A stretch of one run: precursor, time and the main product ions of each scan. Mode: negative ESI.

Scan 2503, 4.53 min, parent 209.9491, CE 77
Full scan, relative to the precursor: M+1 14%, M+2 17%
61.988 999
209.949 290
152.996 43

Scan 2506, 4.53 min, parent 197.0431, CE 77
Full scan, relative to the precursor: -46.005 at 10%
61.988 999
178.984 122
126.056 47
134.865 41

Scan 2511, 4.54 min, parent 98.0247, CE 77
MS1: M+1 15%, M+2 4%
98.025 999
61.988 42
42.944 16
47.051 15
42.982 15
52.963 15

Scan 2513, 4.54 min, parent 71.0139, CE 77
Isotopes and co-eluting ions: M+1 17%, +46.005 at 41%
71.014 999
41.003 220
43.019 68
44.998 29
61.426 28
50.458 28
62.669 28
59.171 27
65.624 27
46.690 27
50.054 26
61.742 25
55.469 25

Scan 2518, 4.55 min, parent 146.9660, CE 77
61.988 999

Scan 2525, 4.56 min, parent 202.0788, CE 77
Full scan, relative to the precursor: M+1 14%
59.014 999
61.989 147
174.993 79
128.088 54
160.976 50
171.122 43
54.057 41

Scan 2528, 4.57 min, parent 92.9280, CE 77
92.928 999
42.360 112
40.666 107
52.374 96
69.939 95
75.768 92
57.526 90
88.523 90
74.245 88
90.719 87

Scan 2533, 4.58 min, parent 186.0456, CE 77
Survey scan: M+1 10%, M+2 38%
115.021 999
43.000 303
71.014 62

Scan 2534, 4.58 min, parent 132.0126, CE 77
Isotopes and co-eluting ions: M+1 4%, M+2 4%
132.013 999
87.036 259
114.025 66
42.003 54
115.021 50
43.000 49
41.031 31
44.998 31
48.913 24
76.900 23

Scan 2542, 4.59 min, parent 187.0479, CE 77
115.021 999
43.000 212
71.014 54

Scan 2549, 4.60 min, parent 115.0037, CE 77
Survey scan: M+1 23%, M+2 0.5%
71.014 999
115.004 418
41.003 106
44.998 83
43.019 74
87.009 41

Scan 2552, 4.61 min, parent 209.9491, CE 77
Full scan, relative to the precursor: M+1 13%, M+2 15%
61.988 999
209.949 229
152.996 44

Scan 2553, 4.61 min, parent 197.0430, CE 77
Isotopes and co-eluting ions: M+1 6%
61.988 999
178.984 97
76.970 45
126.056 43
134.865 42

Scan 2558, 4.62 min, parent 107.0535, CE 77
76.040 999
107.054 424

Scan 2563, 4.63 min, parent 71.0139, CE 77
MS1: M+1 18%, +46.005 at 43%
71.014 999
41.003 220
43.019 53
66.025 30

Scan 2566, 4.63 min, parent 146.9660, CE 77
61.988 999

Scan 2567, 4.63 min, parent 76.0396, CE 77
76.040 999
58.029 50

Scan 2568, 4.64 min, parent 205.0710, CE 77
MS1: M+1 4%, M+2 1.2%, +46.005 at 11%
115.021 999
205.071 382
61.988 46

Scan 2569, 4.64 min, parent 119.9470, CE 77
61.988 999
119.947 63

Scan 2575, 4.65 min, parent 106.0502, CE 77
76.040 999
75.036 230
106.050 118
59.997 54

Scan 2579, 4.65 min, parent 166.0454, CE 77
132.868 999
63.963 397
75.056 344
148.974 189
124.008 157
92.928 145
76.970 117
71.941 98

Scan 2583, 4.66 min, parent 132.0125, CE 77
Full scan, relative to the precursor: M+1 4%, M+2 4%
132.013 999
87.036 513
44.998 79
114.025 65
59.041 61

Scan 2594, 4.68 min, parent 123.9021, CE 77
123.902 999
61.988 78
41.999 52
94.030 24
76.009 16

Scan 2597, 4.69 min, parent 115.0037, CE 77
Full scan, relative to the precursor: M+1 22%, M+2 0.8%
71.014 999
115.004 441
41.003 103
44.998 87
43.019 72

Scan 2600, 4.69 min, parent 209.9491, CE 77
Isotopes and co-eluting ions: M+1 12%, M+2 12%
61.988 999
209.949 225

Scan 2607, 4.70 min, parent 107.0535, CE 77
76.040 999
107.054 399

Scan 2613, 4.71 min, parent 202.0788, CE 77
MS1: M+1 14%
59.014 999
61.988 175
174.993 93
159.033 58
144.870 43

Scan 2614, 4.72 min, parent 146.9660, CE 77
61.988 999

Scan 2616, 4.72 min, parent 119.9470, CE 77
61.988 999
119.947 60

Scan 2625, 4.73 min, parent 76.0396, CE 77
76.040 999
58.029 26
45.137 23
43.152 22
46.704 20
57.487 20
48.808 19
69.035 18
70.938 17
61.056 17

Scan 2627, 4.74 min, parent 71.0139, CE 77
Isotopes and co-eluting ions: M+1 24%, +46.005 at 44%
71.014 999
41.003 246
43.019 65
52.482 41
53.378 38
44.998 36
45.271 35
43.950 35

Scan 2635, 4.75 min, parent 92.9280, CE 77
92.928 999
65.015 198
85.700 101
76.813 101
76.778 87
71.415 83
75.798 83
74.781 82
40.761 79
40.337 75

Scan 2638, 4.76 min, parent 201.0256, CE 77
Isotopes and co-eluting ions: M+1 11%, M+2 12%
59.014 999
201.025 127
157.036 63
61.988 43

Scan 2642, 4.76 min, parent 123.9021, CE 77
123.902 999
61.988 51
94.030 33
41.999 29
108.989 17
70.099 16
81.039 16
49.054 15

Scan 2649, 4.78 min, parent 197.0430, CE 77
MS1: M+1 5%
61.988 999
178.984 76

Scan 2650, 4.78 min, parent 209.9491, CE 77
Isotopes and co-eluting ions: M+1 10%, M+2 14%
61.988 999
209.949 319

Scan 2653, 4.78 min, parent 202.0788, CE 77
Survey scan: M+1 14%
59.014 999
61.988 160
174.993 77
159.033 59

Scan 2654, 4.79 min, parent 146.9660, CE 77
61.988 999

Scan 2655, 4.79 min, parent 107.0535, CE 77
76.040 999
107.054 420

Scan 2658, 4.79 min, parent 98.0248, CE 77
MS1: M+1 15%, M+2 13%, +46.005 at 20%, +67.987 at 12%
98.025 999
59.014 52
58.898 28
59.038 26

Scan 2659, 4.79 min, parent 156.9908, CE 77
59.014 999
112.923 273

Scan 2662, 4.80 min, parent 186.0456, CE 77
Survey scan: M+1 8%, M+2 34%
115.021 999
43.000 549
71.014 57

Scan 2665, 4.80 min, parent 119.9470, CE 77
61.988 999
119.947 63

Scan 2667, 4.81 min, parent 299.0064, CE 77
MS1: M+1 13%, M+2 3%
59.014 999
217.003 955
174.992 344
61.988 155
201.026 65

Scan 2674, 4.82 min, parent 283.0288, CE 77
59.014 999
201.026 965
61.988 462
249.050 152
57.976 95
135.841 90
86.115 88
157.035 86
265.302 85
160.008 85
246.280 84
203.822 83
105.925 73
135.937 71

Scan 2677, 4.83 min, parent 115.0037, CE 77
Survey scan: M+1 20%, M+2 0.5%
71.014 999
115.004 408
41.003 116
44.998 84
43.019 74

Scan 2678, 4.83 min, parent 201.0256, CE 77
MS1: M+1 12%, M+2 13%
59.014 999
201.025 123
157.035 48

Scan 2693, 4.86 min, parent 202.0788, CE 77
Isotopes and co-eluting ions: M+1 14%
59.014 999
61.988 212
137.941 63
69.970 54
174.992 52
138.827 51
161.013 51
82.086 49

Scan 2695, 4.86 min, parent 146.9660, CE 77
61.988 999

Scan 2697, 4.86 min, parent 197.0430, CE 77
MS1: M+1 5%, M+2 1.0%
61.988 999
178.984 117
76.970 48

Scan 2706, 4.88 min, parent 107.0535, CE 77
76.040 999
107.054 339
82.967 46
42.769 45
88.197 42

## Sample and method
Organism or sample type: Mus musculus
MS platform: Thermo orbitrap exploris 240
This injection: material: differentiated brown adipocytes; genotype: control (empty vector); treatment: 13C-labelled BCAA (Leu, Ile, Val) tracer; time: 6 h; Cell; chromatography: HILIC; ACQUITY UPLC BEH Amide (100 × 2.1mm, 1.7um)
Title: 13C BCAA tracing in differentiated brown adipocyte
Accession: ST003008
